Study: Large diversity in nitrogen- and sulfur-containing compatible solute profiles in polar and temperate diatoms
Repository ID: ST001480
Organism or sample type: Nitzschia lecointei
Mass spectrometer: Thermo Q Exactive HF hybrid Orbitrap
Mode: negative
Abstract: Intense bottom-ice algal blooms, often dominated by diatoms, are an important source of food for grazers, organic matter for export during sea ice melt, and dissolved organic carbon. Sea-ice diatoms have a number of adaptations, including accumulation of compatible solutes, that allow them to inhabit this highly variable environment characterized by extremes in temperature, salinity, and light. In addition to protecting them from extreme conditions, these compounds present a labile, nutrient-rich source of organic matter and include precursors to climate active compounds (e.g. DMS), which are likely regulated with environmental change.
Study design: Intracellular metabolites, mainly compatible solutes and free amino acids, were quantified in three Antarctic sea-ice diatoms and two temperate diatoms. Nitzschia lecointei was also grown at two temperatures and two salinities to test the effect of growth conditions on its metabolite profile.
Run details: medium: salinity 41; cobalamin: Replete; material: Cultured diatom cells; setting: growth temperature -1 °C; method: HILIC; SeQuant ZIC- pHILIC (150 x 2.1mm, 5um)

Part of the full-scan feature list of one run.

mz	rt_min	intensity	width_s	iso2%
69.008	15.65	1.5e5	10	-
209.030	15.67	1.1e5	10	-
161.083	15.69	1.5e5	12	-
133.059	15.69	1.4e5	12	-
60.967	15.70	5.7e5	12	-
61.017	15.70	3.2e5	14	-
177.078	15.72	2.6e5	22	-
164.046	15.72	1.6e5	10	-
191.093	15.72	1.4e5	10	-
100.039	15.72	1.3e5	20	-
148.051	15.73	7.0e5	12	-
68.013	15.73	6.7e5	8	-
136.051	15.73	6.3e5	12	-
122.035	15.73	5.4e5	5	-
82.040	15.73	4.6e5	13	-
110.035	15.73	3.5e5	17	-
191.019	15.73	1.3e5	29	-
60.974	15.75	1.6e5	22	-
114.935	15.75	1.5e5	35	-
112.039	15.75	1.1e5	15	-
165.077	15.75	1.0e5	20	-
137.940	15.78	3.5e5	40	-
227.424	15.78	2.1e5	24	-
112.936	15.80	1.6e5	10	-
101.060	15.81	1.0e5	9	-
61.010	15.84	1.8e5	5	-
117.018	15.84	1.5e5	43	-
209.030	15.84	1.2e5	11	-
115.003	15.84	1.1e5	10	-
188.057	15.84	1.0e5	7	-
214.080	15.86	2.5e5	6	-
176.932	15.86	1.3e5	11	-
157.011	15.86	1.3e5	10	-
135.944	15.87	7.3e5	48	-
133.051	15.87	5.5e5	11	-
107.024	15.87	5.1e5	7	-
107.043	15.87	5.0e5	16	-
119.024	15.87	3.3e5	6	-
89.013	15.87	3.3e5	4	-
173.046	15.87	3.2e5	5	-
116.024	15.87	3.1e5	6	-
172.062	15.87	3.1e5	8	-
144.056	15.87	3.0e5	13	-
187.062	15.87	2.4e5	28	-
135.055	15.87	2.4e5	14	-
184.062	15.87	2.2e5	16	-
146.035	15.87	2.0e5	16	-
216.089	15.87	1.9e5	8	-
178.062	15.87	1.6e5	8	-
185.083	15.87	1.3e5	7	-
120.019	15.87	1.1e5	13	-
133.040	15.89	2.3e5	29	-
113.035	15.89	8.6e4	5	-
173.083	15.91	1.8e5	18	-
96.056	15.91	1.7e5	7	-
95.979	15.91	1.3e5	27	-
60.947	15.92	3.0e5	38	-
115.075	15.92	1.1e5	16	-
249.970	15.94	1.4e5	31	-
110.043	15.94	1.2e5	16	-
108.056	15.94	1.2e5	13	-
91.021	15.98	1.2e5	17	-
109.941	15.98	1.1e5	24	-
61.005	16.00	3.0e5	66	-
87.044	16.00	1.3e5	8	-
60.967	16.01	7.4e5	9	-
114.935	16.01	1.6e5	19	-
112.998	16.01	1.1e5	21	-
69.008	16.03	1.8e5	16	-
152.046	16.03	1.7e5	32	-
123.019	16.03	1.6e5	8	-
133.984	16.03	1.3e5	13	-
165.077	16.03	1.1e5	8	-
112.039	16.03	8.4e4	7	-
61.027	16.05	3.1e5	21	-
117.018	16.05	1.3e5	8	-
113.023	16.05	1.2e5	6	-
84.008	16.06	1.8e5	34	-
160.062	16.06	9.7e4	8	-
131.082	16.08	1.7e5	32	-
148.952	16.09	1.2e5	11	-
87.019	16.11	1.6e5	20	-
108.039	16.12	1.3e5	12	-
225.089	16.12	1.1e5	7	-
164.082	16.12	8.6e4	11	-
161.082	16.14	1.2e5	9	-
141.001	16.15	1.5e5	24	-
172.957	16.17	1.2e5	7	-
96.969	16.17	1.0e5	8	-
60.981	16.19	7.5e5	7	-
61.027	16.20	3.1e5	17	-
123.901	16.22	1.6e5	38	-
110.043	16.23	1.8e5	5	-
164.046	16.23	1.1e5	22	-
127.050	16.23	9.4e4	7	-
86.024	16.25	4.3e5	9	-
121.028	16.25	1.9e5	19	-
134.981	16.25	1.4e5	21	-
158.046	16.25	1.1e5	8	-
164.082	16.25	1.1e5	10	-
